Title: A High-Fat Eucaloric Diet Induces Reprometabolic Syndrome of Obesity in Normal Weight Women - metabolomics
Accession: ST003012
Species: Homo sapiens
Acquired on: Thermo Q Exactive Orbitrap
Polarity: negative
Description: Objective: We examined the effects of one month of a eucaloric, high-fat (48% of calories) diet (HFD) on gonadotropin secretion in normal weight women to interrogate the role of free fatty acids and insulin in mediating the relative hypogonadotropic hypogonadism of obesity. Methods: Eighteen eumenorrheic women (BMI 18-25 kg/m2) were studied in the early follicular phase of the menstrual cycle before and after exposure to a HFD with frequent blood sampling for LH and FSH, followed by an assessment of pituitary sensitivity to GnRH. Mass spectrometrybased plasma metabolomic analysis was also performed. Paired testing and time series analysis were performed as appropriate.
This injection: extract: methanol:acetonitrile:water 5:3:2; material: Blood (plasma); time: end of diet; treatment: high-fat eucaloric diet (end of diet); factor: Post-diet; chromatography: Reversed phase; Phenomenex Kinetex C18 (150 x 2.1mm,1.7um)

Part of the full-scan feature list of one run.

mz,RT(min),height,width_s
202.987,0.73,1.5e4,27
144.998,0.73,1.5e4,7
218.852,0.73,1.4e4,28
83.032,0.73,1.3e4,12
154.918,0.73,1.2e4,2
122.966,0.74,1.8e4,4
149.046,0.75,1.7e4,4
77.968,0.75,1.4e4,43
113.925,0.75,1.2e4,5
116.923,0.76,4.4e4,3
196.902,0.76,4.0e4,19
196.894,0.76,3.3e4,14
210.900,0.76,1.7e4,12
187.072,0.76,1.6e4,13
122.032,0.76,1.5e4,36
161.056,0.76,1.2e4,6
165.018,0.76,1.1e4,11
96.044,0.76,1.1e4,8
120.895,0.76,1.1e4,9
214.859,0.77,2.1e4,26
214.939,0.77,1.6e4,28
132.922,0.77,2.2e5,17
195.905,0.77,2.2e5,17
216.853,0.77,2.1e5,24
174.946,0.77,1.1e5,28
192.911,0.77,6.7e4,26
217.854,0.77,4.6e4,27
169.908,0.77,3.2e4,42
168.910,0.77,2.9e4,41
133.922,0.77,2.6e4,14
116.920,0.77,2.3e4,19
210.921,0.77,2.2e4,42
176.894,0.77,1.6e4,8
167.107,0.77,1.3e4,5
236.887,0.77,1.3e4,12
294.831,0.78,7.1e4,16
180.965,0.78,1.6e4,15
187.097,0.78,1.1e4,2
200.858,0.80,2.3e4,15
116.924,0.80,5.2e4,8
263.104,0.80,1.4e4,2
130.928,0.81,1.1e4,9
168.077,0.82,1.9e5,13
226.075,0.82,4.9e4,4
138.889,0.82,1.9e4,23
230.916,0.82,1.9e4,42
161.011,0.82,1.7e4,37
176.883,0.82,1.6e4,20
131.083,0.82,1.3e4,4
136.936,0.82,1.2e4,8
276.055,0.82,1.2e4,4
116.938,0.82,1.2e4,6
200.910,0.83,1.2e4,12
208.961,0.86,1.7e4,22
172.993,0.87,1.6e4,19
134.899,0.87,1.2e4,7
196.885,0.88,2.9e4,42
158.126,0.88,1.2e4,16
196.928,0.90,1.2e4,3
188.971,0.90,1.1e4,15
130.065,0.91,1.5e4,8
212.002,0.92,8.9e4,8
116.893,0.92,1.1e4,15
100.998,0.92,2.4e5,4
124.014,0.92,4.8e4,34
90.008,0.92,3.5e4,37
99.990,0.92,3.3e4,4
80.000,0.92,2.1e4,8
118.003,0.92,1.1e4,6
174.055,0.93,4.0e4,7
222.976,0.93,2.2e4,22
340.796,0.93,1.1e4,15
116.923,0.94,5.7e4,19
234.872,0.94,2.8e4,44
239.871,0.94,2.2e4,43
116.938,0.94,1.7e4,14
138.018,0.94,1.2e4,34
157.920,0.94,1.1e4,6
257.925,0.94,4.9e4,39
147.030,0.94,1.4e4,34
130.956,0.95,5.1e4,24
127.014,0.95,4.8e4,41
177.967,0.95,2.7e4,40
161.913,0.95,2.0e4,33
100.022,0.95,1.3e4,17
163.839,0.95,1.2e4,4
204.066,0.95,1.1e4,7
206.944,0.96,1.6e4,39
160.938,0.98,2.0e4,42
202.051,0.98,1.7e4,4
131.035,0.98,1.4e4,12
172.949,0.98,1.2e4,33
182.988,0.98,1.1e4,4
153.018,0.99,2.4e4,5
222.956,0.99,1.4e4,39
147.040,1.00,1.2e4,9
156.998,1.02,5.5e4,53
141.985,1.02,3.5e4,44
128.045,1.02,2.9e4,38
142.982,1.02,2.4e4,39
131.035,1.02,2.2e4,6
123.030,1.02,1.8e4,39
132.953,1.02,1.7e4,38
93.027,1.02,1.6e4,38
158.056,1.02,1.3e4,26
126.038,1.02,1.3e4,31
118.926,1.03,2.6e5,26
122.035,1.03,2.2e5,32
141.029,1.03,7.1e4,37
152.938,1.03,6.1e4,44
243.909,1.03,4.1e4,34
237.871,1.03,3.5e4,45
144.922,1.03,3.4e4,39
203.001,1.03,3.1e4,5
145.051,1.03,3.0e4,23
271.941,1.03,2.6e4,41
159.040,1.03,2.5e4,34
208.934,1.03,2.2e4,40
211.919,1.03,2.0e4,42
167.045,1.03,1.9e4,17
163.952,1.03,1.9e4,40
207.942,1.03,1.6e4,38
89.013,1.03,1.5e4,32
165.030,1.03,1.5e4,3
157.025,1.03,1.4e4,36
176.075,1.03,1.2e4,13
234.898,1.03,1.2e4,12
130.058,1.03,1.2e4,10
144.974,1.03,1.2e4,9
186.051,1.03,1.2e4,10
195.052,1.03,1.1e4,21
229.930,1.03,1.1e4,7
180.077,1.03,1.3e4,15
88.003,1.05,7.5e4,41
153.030,1.05,3.3e4,36
114.030,1.05,2.7e4,46
180.041,1.05,2.0e4,39
159.067,1.05,1.3e4,30
96.027,1.05,1.1e4,27
147.067,1.06,1.5e4,27
107.043,1.06,2.9e4,36
197.903,1.07,2.5e4,40
144.040,1.07,1.5e4,39
176.949,1.07,1.4e4,40
121.003,1.07,1.4e4,32
78.965,1.07,1.1e4,4
109.014,1.07,1.1e4,24
97.003,1.08,4.9e4,41
80.000,1.08,1.8e4,25
130.013,1.08,2.0e4,40
87.027,1.08,1.7e4,36
173.046,1.08,1.2e4,34
166.025,1.08,1.1e4,22
118.926,1.09,2.7e5,2
65.997,1.09,3.6e4,41
107.035,1.09,3.0e4,30
113.071,1.09,2.4e4,20
154.935,1.09,2.2e4,37
154.025,1.09,1.8e4,31
131.035,1.09,1.8e4,3
94.040,1.09,1.6e4,37
177.077,1.09,1.6e4,33
167.057,1.09,1.5e4,35
93.000,1.09,1.3e4,33
144.056,1.09,1.1e4,30
125.054,1.09,1.1e4,23
85.998,1.09,1.1e4,32
196.072,1.09,1.1e4,13
96.044,1.09,1.1e4,9
240.871,1.10,5.1e4,45
112.003,1.10,4.2e4,39
238.870,1.10,3.3e4,46
122.974,1.10,2.6e4,43
155.946,1.10,2.4e4,38
160.051,1.10,2.1e4,31
156.943,1.10,2.0e4,41
194.057,1.10,1.9e4,31
260.060,1.10,1.8e4,12
116.938,1.10,1.5e4,16
145.024,1.10,1.4e4,38
185.118,1.10,1.3e4,31
207.052,1.10,1.3e4,7
192.077,1.10,1.3e4,24
177.041,1.10,1.3e4,34
247.886,1.10,1.2e4,36
188.971,1.10,1.2e4,4
166.957,1.10,1.1e4,3
246.075,1.10,1.1e4,5
275.881,1.11,1.7e4,34
153.041,1.11,1.2e4,27
210.931,1.11,1.1e4,12
205.073,1.13,1.4e4,27
157.051,1.13,1.4e4,35
145.086,1.14,1.4e4,34
176.046,1.14,1.3e4,7
111.044,1.14,1.2e4,31
242.911,1.14,1.1e4,11
118.003,1.16,1.2e4,3
94.003,1.17,3.4e4,32
147.044,1.17,2.4e4,13
